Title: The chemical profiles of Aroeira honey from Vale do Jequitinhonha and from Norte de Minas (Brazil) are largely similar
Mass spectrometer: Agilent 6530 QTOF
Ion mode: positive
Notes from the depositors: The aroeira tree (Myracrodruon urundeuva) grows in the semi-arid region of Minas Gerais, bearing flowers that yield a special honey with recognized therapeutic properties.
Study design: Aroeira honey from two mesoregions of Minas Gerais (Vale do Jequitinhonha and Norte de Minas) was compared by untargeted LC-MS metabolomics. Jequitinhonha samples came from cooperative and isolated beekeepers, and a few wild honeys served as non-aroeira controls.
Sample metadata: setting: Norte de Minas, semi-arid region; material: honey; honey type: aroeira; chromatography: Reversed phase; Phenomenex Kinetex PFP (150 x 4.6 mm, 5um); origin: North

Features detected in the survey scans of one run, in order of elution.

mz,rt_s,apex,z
163.069,706,1.1e3,-
329.166,707,2.6e3,-
369.057,707,2.1e3,-
323.138,707,1.9e3,-
632.257,707,1.9e3,-
158.056,707,1.6e3,-
303.144,707,1.5e3,-
149.094,707,1.3e3,-
281.172,707,1.2e3,-
399.180,707,1.1e3,-
207.097,707,1.0e3,-
393.111,708,4.6e3,-
363.118,708,3.8e3,-
344.143,708,3.0e3,-
288.975,708,2.4e3,-
218.044,708,2.2e3,-
123.040,708,2.0e3,-
251.122,708,1.4e3,-
261.039,708,1.3e3,-
361.218,708,1.1e3,-
232.023,708,5.2e3,-
368.093,708,4.6e3,1
379.103,708,4.2e3,1
175.020,708,4.0e3,-
469.150,708,3.7e3,-
217.048,708,3.4e3,-
194.971,708,3.4e3,-
365.026,708,3.1e3,-
221.024,708,2.6e3,-
402.084,708,2.2e3,-
331.107,708,2.2e3,-
306.096,708,1.7e3,-
186.143,708,1.4e3,-
108.052,708,1.4e3,-
193.117,708,1.1e3,-
246.002,708,1.1e3,-
366.123,708,1.1e3,-
393.201,708,1.1e3,-
147.979,708,1.1e3,-
354.172,708,1.1e3,-
428.097,708,1.1e3,-
336.107,708,1.1e3,-
107.045,709,4.7e3,-
249.038,709,3.9e3,-
237.104,709,2.9e3,-
479.113,709,2.9e3,-
359.017,709,2.8e3,-
233.069,709,2.7e3,-
248.955,709,2.5e3,-
194.989,709,2.5e3,-
371.062,709,2.3e3,-
384.072,709,2.2e3,-
235.056,709,2.1e3,-
105.038,709,1.9e3,-
305.064,709,1.8e3,-
207.044,709,1.7e3,-
136.108,709,1.6e3,-
427.141,709,1.5e3,-
386.106,709,1.5e3,-
355.168,709,1.5e3,-
151.107,709,1.4e3,-
347.039,709,1.4e3,-
281.038,709,1.4e3,-
133.097,709,1.4e3,-
453.171,709,1.4e3,-
359.105,709,1.3e3,-
303.140,709,1.3e3,-
685.357,709,1.2e3,-
279.115,709,1.2e3,-
313.171,709,1.2e3,-
193.065,709,1.2e3,-
206.970,709,1.1e3,-
164.979,709,1.0e3,-
262.233,709,3.3e3,1
232.128,709,2.5e3,-
251.020,709,2.4e3,-
123.076,709,2.0e3,-
223.017,709,1.8e3,-
353.051,709,1.4e3,-
385.108,709,1.4e3,-
198.120,709,1.4e3,-
236.055,709,1.3e3,-
435.130,709,1.3e3,-
362.096,709,1.3e3,-
167.029,709,1.3e3,-
179.103,709,1.3e3,-
249.102,709,1.2e3,-
389.200,709,1.1e3,-
477.145,709,1.1e3,-
289.096,710,4.4e3,-
191.102,710,4.2e3,-
369.148,710,2.3e3,-
163.107,710,2.3e3,-
315.107,710,1.6e3,-
352.095,710,1.5e3,-
210.146,710,1.5e3,-
943.990,710,1.3e3,-
299.052,710,1.3e3,-
136.072,710,1.2e3,-
137.094,710,1.1e3,-
362.143,710,1.1e3,-
291.190,710,3.3e3,1
181.117,710,2.9e3,-
153.124,710,2.6e3,-
111.084,710,1.3e3,-
308.124,710,1.3e3,-
442.169,710,1.1e3,-
209.112,711,4.8e3,-
246.202,711,3.1e3,-
111.040,711,2.9e3,-
425.169,711,1.6e3,-
264.098,711,2.5e3,-
149.090,711,1.6e3,-
136.017,711,1.5e3,-
265.096,711,1.1e3,-
281.045,711,1.1e3,-
316.114,712,4.1e3,-
445.792,712,2.6e3,-
353.143,712,1.9e3,-
265.018,712,1.6e3,-
150.123,712,1.1e3,-
282.106,712,1.1e3,-
382.151,712,1.8e3,-
138.061,712,1.6e3,-
317.115,712,1.6e3,-
154.058,712,1.5e3,-
143.059,712,1.4e3,-
270.144,712,1.3e3,-
195.063,712,1.3e3,-
223.092,712,1.1e3,-
275.116,713,3.1e3,-
268.060,713,2.2e3,-
100.929,713,1.8e3,-
263.117,713,1.3e3,-
454.192,713,1.3e3,-
436.207,713,1.0e3,-
412.172,713,4.5e3,1
428.225,713,2.8e3,2
275.113,713,1.7e3,-
121.095,713,1.4e3,-
243.154,713,1.4e3,-
185.109,713,1.2e3,-
114.088,713,1.1e3,-
394.157,713,1.1e3,-
368.066,713,1.1e3,-
365.108,714,3.9e3,-
201.120,714,1.7e3,-
336.102,714,1.3e3,-
167.057,714,1.1e3,-
239.084,714,1.1e3,-
213.144,714,3.9e3,-
405.099,714,2.6e3,-
581.275,714,2.0e3,-
279.058,714,2.0e3,-
159.079,714,2.0e3,-
128.140,714,1.5e3,-
366.116,714,1.2e3,-
300.155,714,1.2e3,-
116.928,714,1.1e3,-
146.057,714,1.1e3,-
253.136,715,4.5e3,1
405.103,715,2.4e3,-
161.055,715,1.7e3,-
273.167,715,1.5e3,-
228.096,715,1.2e3,-
367.061,715,4.1e3,-
151.071,715,1.5e3,-
269.098,715,1.2e3,-
923.014,716,2.6e3,1
337.115,716,2.2e3,-
279.155,716,1.2e3,-
477.818,716,1.2e3,-
391.169,716,2.1e3,-
201.011,716,1.6e3,-
139.002,716,1.5e3,-
339.128,716,1.4e3,-
355.164,716,1.2e3,-
249.105,717,2.9e3,-
441.169,717,2.1e3,-
525.259,717,1.4e3,-
349.090,717,1.2e3,-
281.168,717,1.1e3,-
274.079,717,1.1e3,-
353.103,717,1.1e3,-
405.243,717,3.2e3,1
265.139,717,2.1e3,-
396.176,717,2.0e3,-
457.185,717,1.2e3,-
193.154,717,1.1e3,-
455.177,718,2.8e3,1
348.082,718,1.7e3,-
158.056,718,2.1e3,-
111.087,718,1.6e3,-
108.077,719,3.0e3,-
130.061,719,2.7e3,-
120.077,719,1.9e3,-
150.087,719,1.8e3,-
331.103,719,1.7e3,-
133.046,719,1.5e3,-
247.126,719,1.4e3,-
427.142,719,1.3e3,-
198.122,719,1.1e3,-
339.134,719,1.1e3,-
220.108,719,4.5e3,-
121.025,719,3.0e3,-
176.981,719,2.5e3,-
397.135,719,2.1e3,-
109.071,719,1.5e3,-
361.089,719,1.5e3,-
281.041,719,1.4e3,-
151.110,719,1.0e3,-
297.106,720,4.0e3,-
158.149,720,3.7e3,-
257.114,720,3.4e3,-
149.054,720,3.1e3,-
381.141,720,2.4e3,-
251.156,720,1.4e3,-
150.122,720,1.3e3,-
265.021,720,1.1e3,-
100.953,720,2.0e3,-
299.113,720,1.8e3,-
133.923,720,1.6e3,-
351.135,720,1.4e3,-
313.171,720,1.3e3,-
162.107,720,1.3e3,-
243.028,720,1.1e3,-
200.102,721,2.1e3,-
449.787,721,2.1e3,-
241.085,721,1.6e3,-
375.092,721,1.5e3,-
201.115,721,1.4e3,-
428.158,721,1.4e3,-
268.093,721,1.1e3,-
398.143,721,1.1e3,-
353.239,721,2.0e3,-
450.242,721,1.8e3,-
287.144,721,1.4e3,-
141.953,721,1.3e3,-
300.116,721,1.2e3,-
223.129,722,1.8e3,-
185.113,723,3.3e3,-
356.132,723,2.1e3,-
112.955,723,1.1e3,-
184.985,724,3.4e3,-
324.143,724,2.0e3,-
195.100,724,1.6e3,-
313.126,724,1.6e3,-
221.078,724,1.0e3,-
121.051,724,3.7e3,-
106.065,724,1.9e3,-
240.943,724,1.8e3,-
345.153,724,1.6e3,-
100.932,724,1.4e3,-
128.986,725,2.2e3,-
118.086,725,1.7e3,-
109.029,725,1.5e3,-
129.102,725,1.2e3,-
263.123,725,1.1e3,-
273.134,725,1.1e3,-
139.039,725,1.0e3,-
347.084,725,3.4e3,1
109.101,725,1.4e3,-
127.037,726,3.4e3,-
151.034,726,3.1e3,-
112.006,726,2.5e3,-
216.159,726,1.9e3,-
227.128,726,1.6e3,-
125.096,726,1.5e3,-
117.110,726,1.4e3,-
121.028,726,1.8e3,-
241.943,726,1.7e3,-
319.120,726,1.4e3,-
148.112,726,1.3e3,-
131.929,727,3.0e3,-
367.165,727,2.9e3,-
335.140,727,2.7e3,-
130.159,727,2.5e3,-
158.153,727,2.4e3,1
138.088,727,2.1e3,-
141.090,727,1.6e3,-
101.965,727,1.3e3,-
378.114,727,1.2e3,-
216.978,727,1.1e3,-
347.120,727,4.3e3,-
335.104,727,3.0e3,-
375.198,727,1.8e3,1
133.927,727,1.1e3,-
185.042,728,2.9e3,-
140.961,728,1.5e3,-
113.963,728,2.7e3,-
